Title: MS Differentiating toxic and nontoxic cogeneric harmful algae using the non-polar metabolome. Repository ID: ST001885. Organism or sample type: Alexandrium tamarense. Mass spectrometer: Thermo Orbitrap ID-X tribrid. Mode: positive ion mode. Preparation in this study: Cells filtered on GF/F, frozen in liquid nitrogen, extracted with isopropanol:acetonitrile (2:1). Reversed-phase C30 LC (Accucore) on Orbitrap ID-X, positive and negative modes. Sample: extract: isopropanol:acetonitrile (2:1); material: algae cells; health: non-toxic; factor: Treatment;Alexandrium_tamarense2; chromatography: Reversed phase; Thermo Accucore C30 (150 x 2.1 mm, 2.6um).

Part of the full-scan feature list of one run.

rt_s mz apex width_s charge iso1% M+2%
243 590.478 8.7e5 7 - - -
243 808.651 1.1e6 4 1 61 -
243 660.520 1.1e6 4 - - -
243 631.491 1.0e6 4 - - -
243 656.582 8.6e5 8 1 44 -
244 675.534 1.8e6 3 1 44 -
244 658.508 1.5e6 5 1 50 -
244 852.635 1.4e6 5 1 59 18
244 760.557 1.2e6 5 1 38 -
244 694.562 7.4e5 6 1 34 -
244 649.504 9.1e5 6 1 34 -
245 654.567 2.8e6 7 1 44 -
245 817.511 2.2e6 6 1 42 -
245 610.512 7.0e5 7 - - -
245 1641.130 1.6e6 4 1 113 68
245 1194.818 1.1e6 4 1 76 44
245 1607.077 1.0e6 4 1 99 62
246 752.604 2.6e6 4 1 47 -
246 604.494 2.4e6 5 1 47 11
246 1624.105 9.8e5 3 1 79 29
246 674.536 4.4e6 4 1 39 8
246 626.536 3.3e6 7 1 45 14
246 609.509 2.0e6 6 - - -
246 815.554 1.6e6 4 1 35 -
246 648.520 1.5e6 10 1 40 -
246 696.614 1.1e6 8 - - -
246 924.693 1.1e6 7 1 57 28
246 640.494 1.0e6 7 1 47 -
246 694.504 9.4e5 2 1 69 -
246 591.498 8.9e5 7 1 39 -
246 532.436 8.4e5 3 1 31 -
247 669.488 1.4e6 4 - - -
247 375.253 1.1e6 4 1 27 -
247 173.449 8.7e5 3 - - -
247 687.499 4.3e6 4 1 43 16
247 1499.047 2.6e6 4 1 88 44
247 359.258 1.7e6 4 1 21 -
247 451.462 1.3e6 4 1 26 -
248 706.504 1.8e6 4 1 42 18
248 676.551 7.9e5 12 1 40 -
249 731.536 1.8e6 5 1 56 -
249 385.274 1.4e6 4 1 38 -
249 725.454 9.8e5 5 1 37 -
249 173.449 8.5e5 3 - - -
249 367.336 7.9e5 5 - - -
249 794.578 4.2e6 4 - - -
249 752.544 2.1e6 4 1 38 -
249 588.499 1.9e6 3 1 40 -
249 613.483 1.6e6 4 - - -
249 1395.971 1.3e6 5 1 93 48
249 570.488 9.7e5 3 1 33 -
249 949.569 7.1e5 3 1 80 -
250 780.562 1.2e6 4 1 71 -
250 652.551 1.1e6 6 1 26 -
250 692.525 1.0e6 4 1 47 -
250 778.547 9.9e5 5 1 44 -
250 1482.065 9.7e5 3 1 78 33
250 1321.956 8.8e5 3 1 58 44
250 716.525 8.0e5 4 1 64 -
251 790.539 1.3e6 5 1 51 -
251 930.646 2.3e6 5 1 69 20
251 764.523 7.2e5 5 1 58 -
252 425.447 3.3e6 9 - - -
252 1000.724 1.6e6 4 1 83 21
252 958.677 1.4e6 4 1 71 27
252 512.551 1.2e6 5 1 32 -
252 1014.739 1.2e6 5 1 58 21
252 764.625 9.9e5 4 1 58 -
252 800.529 8.9e5 4 1 39 -
252 628.494 3.0e6 6 1 49 -
252 602.478 2.1e6 7 1 37 -
252 653.475 8.8e5 5 - - -
253 780.596 1.0e6 4 1 40 -
253 826.619 7.7e5 5 1 55 -
254 764.544 2.3e6 4 1 39 12
254 766.583 1.5e6 4 1 41 -
254 635.465 3.1e6 7 1 44 10
254 658.541 1.9e6 9 1 48 -
254 700.551 8.5e5 9 1 46 -
255 576.499 2.5e6 4 1 39 6
255 636.520 1.8e6 4 1 40 -
255 558.488 9.0e5 4 1 34 -
255 1297.955 8.3e5 3 1 87 47
255 609.449 3.8e6 5 1 39 8
255 714.588 2.0e6 6 1 57 15
256 802.619 2.9e6 5 1 46 20
256 632.525 1.8e6 5 1 49 -
256 587.467 1.5e6 4 - - -
256 638.608 9.1e5 6 1 46 -
256 285.242 8.1e5 6 - - -
257 775.533 4.5e6 4 1 50 12
257 335.258 3.8e6 4 1 21 -
257 1347.971 3.7e6 4 1 89 45
257 707.536 2.7e6 5 1 34 -
257 645.488 2.6e6 4 1 45 -
257 701.454 1.5e6 6 1 42 10
257 1271.940 1.4e6 5 1 99 46
257 625.552 1.3e6 4 1 28 -
257 798.609 8.5e5 5 1 46 -
257 784.630 2.0e6 4 1 55 22
257 1343.016 8.7e5 4 1 99 56
258 975.638 8.2e5 4 1 69 -
258 778.560 7.3e5 5 1 51 -
259 970.683 5.0e6 4 1 60 26
259 690.507 3.5e6 5 1 40 9
259 810.573 1.7e6 4 1 55 -
259 768.635 1.5e6 4 1 45 -
259 1352.041 1.0e6 4 1 95 42
259 827.599 9.5e5 5 1 70 -
259 924.692 8.8e5 6 1 66 -
260 651.567 2.6e6 7 1 46 -
260 436.342 9.7e5 16 1 34 -
260 478.389 9.5e5 18 - - -
260 694.505 8.1e5 3 - - -
261 602.514 7.8e5 4 1 45 -
261 828.635 2.6e6 5 1 68 17
261 778.619 8.1e5 4 - - -
261 675.571 7.1e5 4 1 60 -
262 588.466 2.3e6 4 1 34 -
262 562.483 1.2e6 4 - - -
262 534.452 1.1e6 12 - - -
262 633.524 7.3e5 3 1 50 -
262 708.520 2.1e6 4 1 55 -
262 1402.056 1.0e6 4 1 100 60
263 706.541 4.7e6 5 1 45 12
263 1448.003 3.4e6 5 1 105 75
263 695.504 2.2e6 5 1 54 17
263 718.541 1.0e6 5 1 58 21
263 757.552 3.6e6 6 1 50 -
263 677.583 2.5e6 4 1 37 10
263 1443.047 2.3e6 4 1 99 59
263 895.685 1.3e6 5 1 52 -
263 814.635 1.3e6 4 1 60 -
263 762.573 1.1e6 6 1 35 -
263 800.619 1.1e6 5 - - -
263 642.509 8.4e5 12 1 59 -
263 579.510 7.6e5 4 - - -
263 774.548 7.4e5 6 - - -
264 715.566 1.3e6 6 1 53 -
265 751.470 1.9e6 7 1 46 17
265 786.603 7.4e5 6 - - -
265 698.539 7.2e5 6 - - -
265 894.682 2.4e6 4 - - -
265 674.536 1.4e6 6 1 47 -
265 701.586 9.4e5 3 1 40 -
265 593.654 7.5e5 3 - - -
266 614.481 2.7e6 4 1 31 -
266 1297.956 2.2e6 5 1 109 46
266 1002.739 2.2e6 4 1 62 22
266 1303.021 2.0e6 4 1 88 46
266 960.692 1.5e6 5 1 57 -
266 173.448 1.0e6 6 - - -
266 592.650 1.0e6 6 - - -
266 563.467 3.6e6 6 1 39 -
266 545.457 2.9e6 5 1 30 -
266 605.525 2.1e6 4 1 43 -
266 1325.003 1.6e6 4 1 102 46
266 1016.755 1.3e6 4 1 80 -
266 677.619 1.3e6 3 1 44 -
266 335.258 1.1e6 6 - - -
266 594.509 7.1e5 4 - - -
267 761.677 2.2e6 5 1 60 20
267 608.525 1.9e6 6 1 51 -
267 1072.699 1.2e6 4 1 67 25
267 558.488 1.0e6 4 1 28 -
267 635.572 9.9e5 5 1 47 -
267 1147.909 3.6e6 4 1 65 26
267 733.645 2.1e6 6 1 55 13
267 1180.022 1.5e6 3 1 84 34
267 716.523 7.5e5 4 - - -
267 601.423 7.4e5 4 1 51 -
268 766.560 4.5e6 7 1 49 10
268 603.535 1.7e6 5 1 40 -
268 1174.956 1.2e6 4 1 101 45
268 562.483 1.1e6 5 1 44 -
268 626.536 1.1e6 4 - - -
268 577.519 9.8e5 6 1 49 -
268 289.216 1.8e6 8 - - -
268 775.549 1.3e6 5 1 48 -
268 1098.715 1.1e6 6 1 60 24
268 1171.909 8.5e5 3 1 102 -
269 825.549 2.9e6 4 1 60 16
269 771.573 1.2e6 4 1 46 -
270 661.480 5.1e6 3 1 49 10
270 606.509 2.2e6 4 1 53 -
270 611.465 1.2e6 2 1 34 -
270 685.480 1.2e6 3 1 38 -
270 797.531 1.2e6 4 1 52 -
270 684.557 9.7e5 3 1 40 -
270 851.564 9.2e5 3 1 46 -
270 639.498 8.9e5 3 1 31 -
270 896.640 8.3e5 4 1 66 -
270 662.536 7.4e5 4 1 42 -
270 705.578 7.1e5 3 - - -
270 846.609 1.9e6 5 1 50 19
270 592.494 1.5e6 4 1 49 -
270 898.619 1.1e6 4 1 52 -
270 597.449 1.1e6 3 - - -
270 1197.924 9.8e5 4 1 96 56
270 922.677 9.4e5 4 1 82 -
271 694.541 1.4e6 4 1 33 -
271 1224.972 1.2e6 3 1 95 41
271 1274.959 8.6e5 2 - - -
271 1221.924 3.4e6 4 1 82 29
271 651.439 2.4e6 6 1 56 14
271 369.352 1.3e6 6 - - -
271 640.530 1.2e6 8 1 61 -
271 669.528 9.6e5 6 - - -
271 1196.912 8.0e5 2 - - -
272 850.617 2.8e6 6 1 66 25
272 1242.984 1.7e6 5 1 84 45
272 632.544 1.5e6 4 1 13 -
272 587.467 1.1e6 6 1 48 -
272 780.577 1.1e6 3 1 51 -
272 611.456 7.2e5 4 - - -
272 750.586 2.6e6 6 1 48 12
272 313.274 1.4e6 4 1 28 -
272 311.237 1.0e6 6 - - -
272 173.448 8.5e5 5 - - -
273 720.562 3.8e6 4 1 68 10
273 668.525 1.9e6 6 - - -
273 660.547 1.8e6 6 - - -
273 569.456 1.2e6 4 1 57 -
273 1463.092 7.2e5 3 1 85 -
273 482.457 7.1e5 3 - - -
273 595.472 4.8e6 5 1 43 -
273 1363.060 9.7e5 4 1 80 55
274 631.540 1.9e6 7 - - -
274 173.449 1.0e6 8 - - -
274 848.588 8.4e5 3 1 38 -
274 972.692 9.7e5 6 1 52 -
275 424.451 2.3e6 5 1 34 -
275 756.598 1.8e6 5 1 50 -
276 717.651 7.6e5 6 1 56 -
276 674.516 7.5e5 7 - - -
277 751.533 5.3e6 4 1 43 11
277 610.184 2.4e6 4 1 34 26
277 758.591 9.7e5 4 1 49 -
277 339.289 9.4e5 4 - - -
277 706.541 8.5e5 4 1 59 -
277 780.635 8.0e5 7 1 57 -
277 774.609 9.2e5 4 1 61 -
278 1129.685 4.6e6 5 1 68 27
278 684.556 1.5e6 6 1 52 -
278 661.480 2.0e6 8 1 46 -
278 830.593 9.4e5 6 1 77 20
279 761.512 7.6e5 5 1 51 -
279 797.589 7.2e5 4 1 38 -
279 806.614 2.2e6 4 1 52 12
279 784.588 1.2e6 4 1 56 -
279 762.624 1.1e6 4 1 52 11
279 478.389 1.1e6 10 1 34 -
280 704.523 8.4e5 6 1 58 -
280 660.556 8.3e5 4 1 41 -
281 637.480 1.4e6 6 1 43 13
281 934.677 1.1e6 5 1 59 -
281 1004.755 1.1e6 4 1 60 22
281 1042.771 7.6e5 6 1 90 32
281 550.629 3.2e6 4 1 38 8
281 450.467 1.4e6 5 1 44 -
281 1028.755 1.2e6 7 1 66 24
281 986.708 8.3e5 7 1 72 -
281 962.708 8.1e5 4 1 50 23
282 707.703 1.3e6 7 1 43 -
282 958.677 1.4e6 7 1 66 30
283 586.519 4.7e6 4 1 42 9
283 626.512 2.5e6 4 1 32 6
283 1047.878 4.4e6 4 1 71 29
283 949.605 1.7e6 4 1 64 21
283 530.478 1.7e6 4 1 33 -
284 749.677 1.4e6 6 1 56 15
284 602.481 1.5e6 4 1 32 -
284 775.693 1.4e6 6 1 53 17
284 706.541 7.2e5 5 - - -
285 780.575 2.6e6 5 1 49 12
285 475.460 1.2e6 6 1 31 -
285 987.904 9.1e5 3 1 66 28
285 647.539 7.5e5 4 1 35 -
286 1123.909 1.2e6 3 1 72 25
287 498.536 3.2e6 6 1 33 -
287 898.656 7.1e5 8 1 60 -
287 634.541 1.9e6 6 1 45 -
287 526.567 1.2e6 6 1 44 -
287 497.515 8.6e5 6 1 43 -
288 1117.985 3.2e6 4 1 87 33
288 772.594 3.0e6 4 1 48 12
288 589.483 2.7e6 4 1 41 10
288 1041.953 2.6e6 4 1 90 33
288 843.755 2.1e6 6 1 62 20
288 665.514 2.0e6 4 1 45 -
288 571.472 1.4e6 4 1 41 -
288 617.551 8.2e5 3 1 37 -
288 1063.935 8.0e5 4 1 79 -
288 789.564 7.6e5 3 1 31 -
288 688.551 3.7e6 5 1 54 12
288 1199.940 2.2e6 4 1 86 46
288 1275.971 1.7e6 5 1 110 48
288 618.509 1.5e6 4 1 39 -
288 337.274 1.2e6 4 - - -
288 693.507 9.7e5 5 1 37 -
288 313.274 9.5e5 5 1 26 -
288 721.646 8.6e5 4 1 58 -
288 703.470 7.9e5 6 1 56 -
289 1268.956 1.9e6 4 1 95 36
289 1344.987 1.7e6 4 1 100 46
289 1778.371 8.6e5 3 1 91 58
289 776.550 8.4e5 3 - - -
290 580.614 1.5e6 4 - - -
290 597.488 9.4e5 2 - - -
290 1301.987 8.4e5 4 1 85 38
290 747.662 4.7e6 6 1 52 16
290 566.598 2.3e6 4 1 36 8
290 1141.940 2.2e6 4 1 89 32
290 1225.956 1.5e6 4 1 99 44
290 840.587 1.3e6 4 1 35 -
291 736.543 4.0e6 6 1 48 14
291 1370.958 3.5e6 4 1 96 45
291 1294.972 2.7e6 4 1 103 45
291 707.491 1.4e6 6 - - -
292 615.498 2.4e6 5 1 34 10
292 597.488 9.0e5 2 1 54 -
292 653.454 7.2e5 4 1 31 -
292 660.556 2.8e6 6 1 55 11
292 1251.972 2.0e6 4 1 87 42
292 685.436 1.3e6 6 1 55 -
292 1299.927 1.0e6 3 1 76 38
292 722.527 8.1e5 4 1 46 -
293 702.567 1.0e6 4 1 41 -
293 813.585 1.2e6 4 1 55 -
294 786.603 2.0e6 4 1 45 13
294 763.527 1.7e6 4 1 68 21
295 733.560 1.8e6 5 1 22 -
296 588.499 4.2e6 5 1 42 9
296 560.467 2.9e6 5 1 42 10
296 630.546 1.7e6 5 - - -
296 565.423 1.3e6 5 1 40 11
296 1030.771 1.1e6 7 1 87 35
296 988.724 8.8e5 5 1 59 -
296 1044.786 8.3e5 7 1 66 31
297 287.201 2.0e6 5 1 21 -
297 960.692 1.2e6 7 1 70 19
297 593.475 7.7e5 4 1 36 -
297 436.342 1.5e6 23 1 27 -
297 984.692 1.2e6 5 1 73 27
297 778.560 1.2e6 5 1 46 -
297 588.520 1.1e6 4 1 36 -
298 870.682 5.4e6 5 1 56 18
298 644.525 1.8e6 6 1 48 10
298 780.575 1.3e6 5 1 43 12
298 1054.771 1.2e6 5 1 61 21
298 1068.786 8.0e5 5 1 68 35
298 587.465 4.6e6 4 1 35 7
298 1151.940 1.1e6 4 1 80 31
298 547.472 7.3e5 4 1 42 -
299 907.713 8.8e5 5 1 76 26
299 478.389 1.3e6 21 - - -
300 479.493 2.7e6 6 1 33 5
300 804.575 2.1e6 4 1 44 -
300 747.661 2.0e6 5 1 58 17
300 566.598 1.9e6 5 1 26 6
300 786.645 1.2e6 5 1 47 11
300 670.541 9.7e5 5 1 42 -
300 617.550 9.2e5 5 1 41 15
300 811.546 8.5e5 5 - - -
300 661.480 3.3e6 8 - - -
300 789.564 9.1e5 5 1 52 -
300 580.614 8.5e5 5 1 38 -
301 770.651 3.1e6 5 1 47 14
302 687.496 4.1e6 5 1 46 10
302 710.572 3.1e6 5 1 47 11
302 662.484 1.5e6 7 1 22 -
304 732.556 3.5e6 6 1 50 12
304 684.556 2.9e6 8 - - -
304 880.609 9.5e5 4 1 53 18
304 650.572 9.4e5 4 1 43 13
304 644.561 7.4e5 7 1 47 -
305 660.556 4.5e6 5 1 49 -
305 1251.971 2.6e6 4 1 83 38
305 615.498 1.9e6 5 - - -
305 630.546 1.9e6 7 1 53 -
305 692.619 1.8e6 5 1 39 10
305 589.502 1.7e6 7 1 19 -
305 313.274 1.2e6 5 1 21 -
305 706.635 1.1e6 5 1 47 15
305 622.541 1.1e6 4 1 38 -
305 653.454 7.0e5 5 1 41 -
305 560.467 2.9e6 7 - - -
305 685.560 1.3e6 8 1 24 -
305 628.551 9.3e5 5 1 35 -
305 597.488 8.5e5 4 1 33 -
306 1024.724 8.7e5 4 1 71 25
306 774.601 7.7e5 4 1 52 -
306 832.609 7.2e5 5 1 69 -
308 1277.986 7.2e5 4 1 80 40
308 936.692 1.5e6 4 1 61 -
309 663.496 3.0e6 5 1 41 13
309 1006.770 1.7e6 4 1 67 23
309 964.723 1.5e6 4 1 54 18
309 686.572 1.4e6 5 1 42 -
309 1020.786 1.0e6 4 1 84 26
